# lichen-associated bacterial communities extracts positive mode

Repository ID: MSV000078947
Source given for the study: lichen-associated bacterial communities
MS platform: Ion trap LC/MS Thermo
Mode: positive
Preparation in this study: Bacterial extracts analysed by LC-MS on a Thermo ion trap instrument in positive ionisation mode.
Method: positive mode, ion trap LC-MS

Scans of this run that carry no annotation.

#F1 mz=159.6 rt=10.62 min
81.1:14 88.8:49 96.9:16 99.8:9 106.8:10 113.9:35 114.7:49 117.3:31 124.7:13 125.8:24 127.8:10 128.9:80 129.8:10 130.8:58 131.8:20 134.8:11 140.8:13 145.3:23 146.6:100 148.9:13 153.9:9 159.8:12

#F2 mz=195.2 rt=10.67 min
57.8:20 70.0:7 94.8:5 97.1:8 97.7:6 134.9:63 135.7:16 138.1:100 139.0:8 150.9:4 161.0:4 167.3:13 174.9:6 176.9:30 181.0:4 193.1:3 195.0:23

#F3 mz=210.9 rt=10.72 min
70.0:22 70.8:4 86.0:26 96.7:3 114.0:3 125.8:4 126.9:10 128.9:4 138.0:8 141.0:6 155.0:9 165.8:7 166.7:4 171.5:8 174.7:4 183.1:100 187.1:6 192.2:4 192.9:63 194.2:22

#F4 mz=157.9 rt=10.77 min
96.9:7 106.9:33 123.7:7 124.7:100 139.0:4 139.7:5 140.8:15 141.5:5 144.7:9 147.7:7

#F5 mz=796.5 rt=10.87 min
425.3:32 442.1:20 443.5:24 513.6:19 523.5:40 569.0:17 577.7:15 585.4:19 595.1:23 603.1:17 612.3:69 654.6:17 719.2:26 742.0:25 749.9:21 762.0:34 764.6:14 768.0:18 778.5:84 779.4:100 780.6:16 783.2:40

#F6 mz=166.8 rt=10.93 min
93.1:6 108.9:4 120.2:15 122.9:9 125.9:9 139.0:24 140.5:19 142.5:18 143.4:99 148.9:100 155.1:5 161.1:12 166.5:7

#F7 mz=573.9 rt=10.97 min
337.3:17 339.0:18 346.1:41 385.3:27 392.6:14 437.3:23 440.8:65 460.0:14 494.9:38 512.6:38 517.4:13 524.4:23 526.7:75 528.8:13 530.1:30 535.0:48 536.8:17 538.0:33 552.5:17 555.1:100 569.2:46 574.1:27

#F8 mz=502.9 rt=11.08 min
254.6:40 255.9:40 298.5:35 314.7:34 328.2:66 358.9:46 369.1:8 385.9:38 399.0:9 410.8:12 431.3:52 437.1:50 440.2:22 443.0:16 446.9:100 466.8:20 473.4:22 474.5:19 485.1:14 486.1:39 492.3:34 502.8:56

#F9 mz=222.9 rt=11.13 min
113.5:10 119.1:38 128.0:14 130.1:45 134.6:10 136.9:10 138.8:8 149.0:61 151.0:6 152.2:19 155.6:4 162.0:8 163.2:22 167.0:48 177.2:27 178.0:100 179.2:37 180.3:6 193.8:11 195.1:67 205.4:22 223.3:32

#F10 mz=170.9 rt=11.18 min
72.1:33 88.9:100 92.0:46 92.9:15 110.2:39 111.7:17 125.1:5 128.9:32 140.5:6 142.8:45 146.5:69 147.6:19 151.4:11 152.9:33 153.7:6 156.1:37 157.0:12 158.6:21

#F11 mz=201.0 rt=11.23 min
100.9:4 110.9:25 128.0:8 128.8:100 146.7:21 153.0:3 172.5:3 182.9:28 200.8:3

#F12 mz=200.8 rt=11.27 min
100.9:5 110.8:19 128.1:5 128.8:100 146.8:20 158.9:4 176.4:6 182.9:41 200.7:5
